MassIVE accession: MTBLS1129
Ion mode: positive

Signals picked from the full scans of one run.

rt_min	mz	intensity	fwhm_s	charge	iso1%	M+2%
10.19	664.462	2.7e3	51	1	38	-
10.20	229.139	7.1e3	11	-	-	-
10.20	217.104	1.0e4	4	-	-	-
10.21	229.142	7.1e3	5	-	-	-
10.21	137.107	3.7e3	139	-	-	-
10.21	761.589	2.8e3	7	-	-	-
10.22	338.340	2.1e3	12	-	-	-
10.23	236.073	4.5e3	7	-	-	-
10.25	444.329	3.4e3	8	-	-	-
10.25	235.043	2.5e3	60	-	-	-
10.25	428.336	2.0e3	63	-	-	-
10.44	245.099	2.3e3	27	-	-	-
10.46	217.104	9.3e3	4	-	-	-
10.47	236.070	4.5e3	2	-	-	-
10.48	147.933	3.7e3	18	-	-	-
10.49	152.118	2.9e3	71	-	-	-
10.49	312.154	2.1e3	5	-	-	-
10.49	167.154	2.4e3	2	-	-	-
10.50	164.118	3.0e3	24	-	-	-
10.50	312.330	8.7e3	2	-	-	-
10.50	338.344	8.0e3	2	1	26	-
10.50	393.215	7.3e3	1	-	-	-
10.50	280.096	5.4e3	2	-	-	-
10.50	225.198	2.7e3	1	-	-	-
10.51	138.103	8.2e3	16	-	-	-
10.51	150.102	6.4e3	16	-	-	-
10.51	109.076	5.0e3	146	-	-	-
10.51	111.091	1.2e4	14	1	8	-
10.51	274.273	3.8e3	6	-	-	-
10.51	190.107	2.6e3	60	-	-	-
10.51	126.067	2.0e3	52	-	-	-
10.51	204.122	1.9e3	17	-	-	-
10.53	97.077	6.3e3	5	-	-	-
10.53	100.112	5.8e3	12	-	-	-
10.56	199.188	3.1e3	18	-	-	-
10.57	185.115	6.7e3	88	1	7	-
10.57	437.194	4.7e3	5	-	-	-
10.58	236.073	8.7e3	4	-	-	-
10.58	326.876	5.4e3	3	-	-	-
10.58	359.240	1.1e4	3	-	-	-
10.58	217.107	1.0e4	9	-	-	-
10.58	123.963	5.6e3	2	-	-	-
10.58	301.076	5.4e3	3	-	-	-
10.58	254.138	5.2e3	2	-	-	-
10.58	879.738	4.5e3	4	1	56	-
10.58	441.296	4.1e3	2	-	-	-
10.58	316.930	3.6e3	2	-	-	-
10.58	149.931	3.2e3	2	-	-	-
10.58	853.726	2.7e3	3	-	-	-
10.58	337.104	2.7e3	3	-	-	-
10.58	561.416	2.5e3	3	-	-	-
10.59	217.104	1.2e4	3	-	-	-
10.59	713.442	8.7e3	2	-	-	-
10.59	148.087	8.4e3	4	-	-	-
10.59	620.435	7.6e3	3	-	-	-
10.59	189.114	5.7e3	8	-	-	-
10.59	204.124	3.5e3	3	-	-	-
10.59	177.113	3.0e3	10	-	-	-
10.59	175.097	2.3e3	16	-	-	-
10.59	605.443	2.1e3	3	-	-	-
10.59	523.856	7.6e3	2	-	-	-
10.59	213.112	3.5e3	2	-	-	-
10.60	828.553	1.1e4	1	-	-	-
10.60	309.088	8.9e3	2	-	-	-
10.60	896.546	8.2e3	2	-	-	-
10.60	722.508	7.9e3	2	-	-	-
10.60	820.612	7.1e3	2	-	-	-
10.60	306.892	4.0e3	5	-	-	-
10.60	802.517	3.8e3	3	-	-	-
10.60	432.278	3.6e3	5	-	-	-
10.60	791.558	1.2e4	2	-	-	-
10.60	860.616	8.5e3	3	1	55	51
10.60	738.525	6.9e3	2	-	-	-
10.60	842.524	6.9e3	1	-	-	-
10.60	785.066	6.6e3	1	-	-	-
10.60	894.549	5.3e3	2	-	-	-
10.60	216.950	5.1e3	2	-	-	-
10.60	859.611	4.9e3	2	-	-	-
10.60	829.534	3.6e3	1	-	-	-
10.61	361.271	1.2e4	2	-	-	-
10.61	364.256	1.1e4	2	-	-	-
10.61	369.745	1.1e4	2	2	71	-
10.61	764.055	1.1e4	1	-	-	-
10.61	800.625	1.1e4	2	-	-	-
10.61	736.586	1.1e4	2	-	-	-
10.61	822.637	1.0e4	2	1	38	-
10.61	765.064	1.0e4	1	-	-	-
10.61	257.939	1.0e4	3	-	-	-
10.61	766.051	9.8e3	1	-	-	-
10.61	410.761	9.2e3	2	-	-	-
10.61	625.520	9.0e3	3	1	46	-
10.61	331.844	8.8e3	1	-	-	-
10.61	463.741	8.7e3	2	-	-	-
10.61	339.220	8.2e3	2	-	-	-
10.61	490.811	8.2e3	1	-	-	-
10.61	476.315	8.1e3	2	-	-	-
10.61	690.507	8.0e3	2	1	46	-
10.61	689.558	7.8e3	2	-	-	-
10.61	336.219	7.6e3	2	-	-	-
10.61	461.802	7.6e3	1	-	-	-
10.61	549.486	7.6e3	2	-	-	-
10.61	583.506	6.9e3	2	-	-	-
10.61	599.501	6.7e3	3	-	-	-
10.61	370.749	6.7e3	3	-	-	-
10.61	373.258	6.1e3	2	-	-	-
10.61	416.789	6.1e3	2	-	-	-
10.61	759.048	6.1e3	2	-	-	-
10.61	270.922	6.0e3	1	-	-	-
10.61	346.260	5.9e3	2	-	-	-
10.61	382.748	5.8e3	2	-	-	-
10.61	611.539	5.6e3	2	-	-	-
10.61	223.987	5.5e3	8	-	-	-
10.61	384.286	5.3e3	2	-	-	-
10.61	199.952	5.0e3	2	-	-	-
10.61	674.510	4.2e3	2	-	-	-
10.61	484.287	4.1e3	2	-	-	-
10.61	526.291	4.1e3	1	-	-	-
10.61	651.533	4.0e3	2	-	-	-
10.61	456.758	4.0e3	1	-	-	-
10.61	609.525	3.9e3	2	-	-	-
10.61	626.516	3.8e3	3	-	-	-
10.61	380.769	3.5e3	2	-	-	-
10.61	464.351	3.5e3	1	-	-	-
10.61	364.734	3.3e3	1	-	-	-
10.61	394.748	1.2e4	3	2	62	-
10.61	390.748	1.1e4	2	-	-	-
10.61	242.913	1.0e4	5	-	-	-
10.61	143.982	1.0e4	2	-	-	-
10.61	360.849	6.7e3	2	-	-	-
10.61	401.284	5.4e3	3	-	-	-
10.61	402.746	5.3e3	2	-	-	-
10.61	398.342	5.2e3	2	-	-	-
10.61	406.293	4.9e3	2	-	-	-
10.61	435.805	3.8e3	2	-	-	-
10.61	437.787	3.5e3	2	-	-	-
10.62	421.229	9.3e3	3	-	-	-
10.62	472.735	8.3e3	3	2	67	-
10.62	337.179	8.0e3	2	-	-	-
10.62	434.305	7.2e3	2	2	55	-
10.62	335.167	7.0e3	2	-	-	-
10.62	421.773	5.4e3	3	-	-	-
10.62	173.930	4.2e3	2	-	-	-
10.62	393.743	4.2e3	3	-	-	-
10.62	432.764	3.6e3	2	-	-	-
10.62	472.231	3.4e3	2	-	-	-
10.62	486.243	3.0e3	2	-	-	-
10.62	422.735	2.7e3	2	-	-	-
10.62	370.352	2.7e3	4	-	-	-
10.62	458.711	2.6e3	2	-	-	-
10.62	420.764	9.9e3	3	-	-	-
10.62	380.261	9.4e3	3	-	-	-
10.62	299.889	7.2e3	4	-	-	-
10.62	389.722	4.3e3	2	-	-	-
10.62	269.919	3.6e3	8	-	-	-
10.62	433.802	3.5e3	2	-	-	-
10.62	300.897	3.5e3	3	-	-	-
10.63	246.864	1.0e4	4	-	-	-
10.63	167.985	7.6e3	4	-	-	-
10.63	135.992	5.1e3	4	-	-	-
10.63	286.892	3.9e3	4	-	-	-
10.63	481.236	3.8e3	3	-	-	-
10.63	466.217	3.8e3	3	-	-	-
10.63	480.721	3.5e3	3	-	-	-
10.63	951.416	3.2e3	2	-	-	-
10.63	479.722	2.8e3	3	-	-	-
10.63	200.973	2.6e3	3	-	-	-
10.63	104.958	2.5e3	4	-	-	-
10.63	388.256	2.5e3	2	-	-	-
10.63	290.921	2.4e3	4	-	-	-
10.63	369.350	1.2e4	4	-	-	-
10.63	261.891	9.9e3	5	-	-	-
10.63	225.911	9.1e3	3	-	-	-
10.63	943.405	8.8e3	2	-	-	-
10.63	953.432	8.5e3	2	-	-	-
10.63	108.961	6.6e3	5	-	-	-
10.63	155.974	6.2e3	7	-	-	-
10.63	955.435	5.0e3	2	-	-	-
10.63	971.417	4.2e3	1	-	-	-
10.63	979.441	3.9e3	2	-	-	-
10.63	238.943	3.7e3	4	-	-	-
10.63	245.914	3.5e3	8	-	-	-
10.63	480.225	3.3e3	2	-	-	-
10.63	264.873	2.8e3	3	-	-	-
10.63	197.915	2.8e3	4	-	-	-
10.63	94.966	2.8e3	4	-	-	-
10.63	481.724	2.5e3	3	-	-	-
10.63	190.110	2.2e3	4	-	-	-
10.63	220.862	2.1e3	3	-	-	-
10.63	467.714	2.1e3	2	-	-	-
10.64	277.860	1.2e4	3	-	-	-
10.64	133.927	1.0e4	3	-	-	-
10.64	303.886	8.7e3	6	-	-	-
10.64	91.505	8.5e3	6	-	-	-
10.64	254.915	6.5e3	3	-	-	-
10.64	165.113	6.4e3	5	-	-	-
10.64	279.859	6.1e3	3	-	-	-
10.64	243.922	4.7e3	17	-	-	-
10.64	305.901	4.1e3	4	-	-	-
10.64	201.975	3.5e3	5	-	-	-
10.64	359.817	3.4e3	3	-	-	-
10.64	295.867	3.3e3	3	-	-	-
10.64	150.995	3.1e3	2	-	-	-
10.64	486.822	2.7e3	4	-	-	-
10.64	336.190	2.3e3	2	-	-	-
10.64	101.951	2.1e3	7	-	-	-
10.64	278.894	8.4e3	7	-	-	-
10.64	127.968	8.2e3	3	-	-	-
10.64	163.099	7.4e3	8	-	-	-
10.64	186.956	5.8e3	7	-	-	-
10.64	236.942	5.5e3	1	-	-	-
10.64	156.987	5.3e3	6	-	-	-
10.64	149.081	5.0e3	6	-	-	-
10.64	294.863	4.6e3	4	-	-	-
10.64	523.856	4.5e3	6	-	-	-
10.64	263.888	4.1e3	4	-	-	-
10.64	72.938	3.4e3	24	-	-	-
10.64	296.859	3.4e3	3	-	-	-
10.64	304.893	3.0e3	19	-	-	-
10.64	252.971	2.8e3	15	-	-	-
10.64	227.945	2.6e3	4	-	-	-
10.64	179.986	2.0e3	9	-	-	-
10.64	253.838	2.0e3	3	-	-	-
10.65	98.513	1.2e4	13	-	-	-
10.65	99.513	6.6e3	6	-	-	-
10.65	265.900	4.8e3	10	-	-	-
10.65	363.787	4.6e3	3	-	-	-
10.65	195.992	3.9e3	8	-	-	-
10.65	127.457	3.7e3	5	-	-	-
10.65	117.959	3.5e3	6	-	-	-
10.65	252.975	3.1e3	3	-	-	-
10.65	298.866	2.1e3	3	-	-	-
10.66	115.978	1.1e4	12	-	-	-
10.66	149.956	6.0e3	7	-	-	-
10.66	136.463	5.7e3	7	-	-	-
10.66	90.009	5.3e3	12	-	-	-
10.66	88.509	2.9e3	11	-	-	-
10.66	100.511	2.8e3	5	-	-	-
10.66	204.968	2.1e3	7	-	-	-
10.66	61.008	5.0e3	8	-	-	-
10.66	154.004	3.3e3	16	-	-	-
10.66	348.825	3.1e3	17	-	-	-
10.66	69.995	2.4e3	4	-	-	-
10.66	147.972	2.4e3	8	-	-	-
10.66	270.922	2.3e3	5	-	-	-
10.67	184.987	3.6e3	4	-	-	-
10.67	118.066	8.9e3	5	-	-	-
10.67	129.068	4.4e3	4	-	-	-
10.67	388.842	3.3e3	14	-	-	-
10.67	189.960	3.0e3	3	-	-	-
10.67	262.919	2.8e3	7	-	-	-
10.67	73.532	2.5e3	10	-	-	-
10.68	325.870	2.8e3	13	-	-	-
10.68	233.965	2.0e3	8	-	-	-
10.68	365.827	2.9e3	16	-	-	-
10.69	449.780	2.7e3	11	-	-	-
10.69	229.142	2.0e3	7	-	-	-
10.70	56.967	2.6e3	13	-	-	-
10.70	237.907	5.4e3	10	-	-	-
10.70	244.946	4.9e3	10	-	-	-
10.70	82.014	3.8e3	16	-	-	-
10.70	372.871	3.7e3	8	1	31	-
10.70	282.907	3.0e3	6	-	-	-
10.70	332.851	2.3e3	17	-	-	-
10.70	477.778	2.2e3	8	-	-	-
10.70	349.855	2.1e3	9	-	-	-
10.70	209.943	2.0e3	5	-	-	-
10.71	297.875	6.9e3	10	-	-	-
10.71	331.842	6.9e3	9	-	-	-
10.71	257.979	4.4e3	11	-	-	-
10.71	167.549	2.9e3	15	-	-	-
10.71	211.957	2.5e3	12	-	-	-
10.71	315.879	2.2e3	12	-	-	-
10.71	203.914	1.9e3	3	-	-	-
10.71	191.943	4.4e3	9	-	-	-
10.71	176.553	2.9e3	25	-	-	-
10.71	338.902	2.5e3	19	-	-	-
10.71	245.917	2.5e3	3	-	-	-
10.72	236.939	6.0e3	14	-	-	-
10.72	148.976	5.8e3	15	-	-	-
10.72	241.995	2.3e3	4	-	-	-
10.72	272.933	6.6e3	6	-	-	-
10.72	293.898	2.2e3	10	-	-	-
10.72	217.994	2.2e3	2	-	-	-
10.73	226.955	3.2e3	16	-	-	-
10.73	410.828	2.1e3	8	-	-	-
10.73	404.813	2.0e3	8	-	-	-
10.73	315.872	2.3e3	3	-	-	-
10.74	165.047	2.6e3	6	-	-	-
10.74	131.972	7.4e3	32	-	-	-
10.75	279.092	5.4e3	55	1	19	-
10.75	298.878	2.6e3	15	-	-	-
10.77	199.976	3.5e3	18	-	-	-
10.77	175.535	2.9e3	22	2	21	-
10.78	302.926	3.8e3	35	-	-	-
10.79	218.974	4.8e3	4	-	-	-
10.79	269.919	2.1e3	3	-	-	-
10.80	423.809	1.9e3	6	-	-	-
10.80	407.833	1.9e3	2	-	-	-
10.81	320.829	3.2e3	23	-	-	-
10.82	246.861	5.1e3	3	-	-	-
10.82	261.895	3.9e3	3	-	-	-
10.82	363.788	3.6e3	14	-	-	-
10.82	256.941	2.8e3	2	-	-	-
10.83	231.901	3.8e3	5	-	-	-
10.83	285.892	2.7e3	4	-	-	-
10.83	274.958	2.3e3	2	-	-	-
10.83	155.991	5.6e3	22	-	-	-
10.83	218.974	5.5e3	2	-	-	-
10.83	318.898	5.2e3	22	-	-	-
10.83	407.832	2.4e3	1	-	-	-
10.83	190.970	2.1e3	4	-	-	-
10.84	285.895	2.8e3	9	-	-	-
10.85	210.935	2.1e3	23	-	-	-
10.88	257.975	3.5e3	2	-	-	-
10.88	217.994	3.1e3	8	-	-	-
10.88	325.918	2.0e3	3	-	-	-
10.89	334.870	5.3e3	19	-	-	-
10.89	247.891	3.8e3	2	-	-	-
10.90	407.831	2.2e3	3	-	-	-
10.91	298.043	2.6e3	16	-	-	-
10.91	252.965	2.4e3	3	-	-	-
10.91	152.994	4.0e3	17	-	-	-
10.91	193.928	2.0e3	19	-	-	-
10.93	219.899	5.9e3	5	-	-	-
10.93	234.949	4.0e3	9	-	-	-
10.93	336.909	5.2e3	30	-	-	-
10.93	272.926	3.2e3	7	-	-	-
10.93	274.958	2.5e3	4	-	-	-
10.94	231.898	2.7e3	2	-	-	-
10.94	218.974	5.2e3	15	-	-	-
10.95	166.470	2.4e3	26	-	-	-
10.96	276.895	9.2e3	14	-	-	-
10.96	261.898	3.7e3	10	-	-	-
10.96	247.891	3.2e3	22	-	-	-
10.96	220.023	2.6e3	8	-	-	-
10.96	239.969	2.5e3	3	-	-	-
10.96	190.970	2.4e3	3	-	-	-
10.96	195.962	4.1e3	3	-	-	-
10.96	425.839	2.2e3	4	-	-	-
10.97	236.942	4.7e3	3	-	-	-
10.98	295.880	2.9e3	29	-	-	-
10.98	190.966	2.7e3	29	-	-	-
10.98	156.991	2.0e3	7	-	-	-
10.99	145.955	2.8e3	26	-	-	-
11.00	234.949	3.6e3	3	-	-	-
11.00	323.878	3.1e3	32	-	-	-
11.00	194.154	9.7e3	42	-	-	-
11.00	280.100	9.0e3	2	-	-	-
11.00	198.939	8.7e3	1	-	-	-
11.00	77.039	6.4e3	1	-	-	-
11.00	100.112	5.4e3	1	-	-	-
11.00	229.143	3.5e3	2	-	-	-
11.00	365.837	2.5e3	2	-	-	-
11.00	464.807	2.5e3	3	-	-	-
11.00	216.951	2.3e3	2	-	-	-
11.00	317.054	2.2e3	2	-	-	-
11.01	355.042	2.3e3	56	-	-	-
11.01	341.887	2.1e3	17	-	-	-
11.01	304.893	1.9e3	10	-	-	-
11.01	305.901	6.3e3	36	-	-	-
11.02	252.958	2.3e3	3	-	-	-
11.02	307.904	3.2e3	33	-	-	-
11.02	352.880	2.5e3	23	-	-	-
11.04	261.898	2.9e3	25	-	-	-
11.05	219.896	4.6e3	14	-	-	-
11.05	231.904	2.4e3	4	-	-	-
11.05	142.964	6.9e3	3	-	-	-
11.06	111.984	6.1e3	6	-	-	-
11.06	257.979	3.8e3	11	-	-	-
11.06	156.989	2.0e3	2	-	-	-
11.07	112.956	4.2e3	14	-	-	-
11.09	441.813	2.0e3	23	-	-	-
11.09	190.970	2.1e3	4	-	-	-
11.10	274.951	2.5e3	5	-	-	-
11.10	217.997	3.4e3	3	-	-	-
11.10	272.926	2.3e3	2	-	-	-
11.12	234.949	2.7e3	6	-	-	-
11.12	341.894	2.0e3	4	-	-	-
11.13	165.049	2.1e3	5	-	-	-
11.14	216.086	2.2e3	2	-	-	-
11.14	149.939	2.1e3	32	-	-	-
11.15	231.904	2.3e3	10	-	-	-
11.18	156.991	2.0e3	15	-	-	-
11.21	111.968	4.3e3	2	-	-	-
11.21	220.169	2.3e3	7	-	-	-
11.23	217.994	2.9e3	5	-	-	-
11.23	272.933	2.4e3	9	-	-	-
11.23	357.082	1.9e3	4	1	25	-
11.24	155.980	3.3e3	4	-	-	-
11.24	216.089	2.5e3	6	-	-	-
11.25	236.939	4.8e3	6	-	-	-
11.26	111.968	3.6e3	9	-	-	-
11.27	259.892	2.6e3	2	-	-	-
11.27	266.878	1.9e3	3	-	-	-
11.27	257.975	5.4e3	16	-	-	-
11.28	219.896	3.4e3	29	-	-	-
11.28	111.986	3.4e3	3	-	-	-
11.29	216.089	2.6e3	3	-	-	-
11.29	231.907	2.1e3	2	-	-	-
11.29	112.955	2.7e3	11	-	-	-
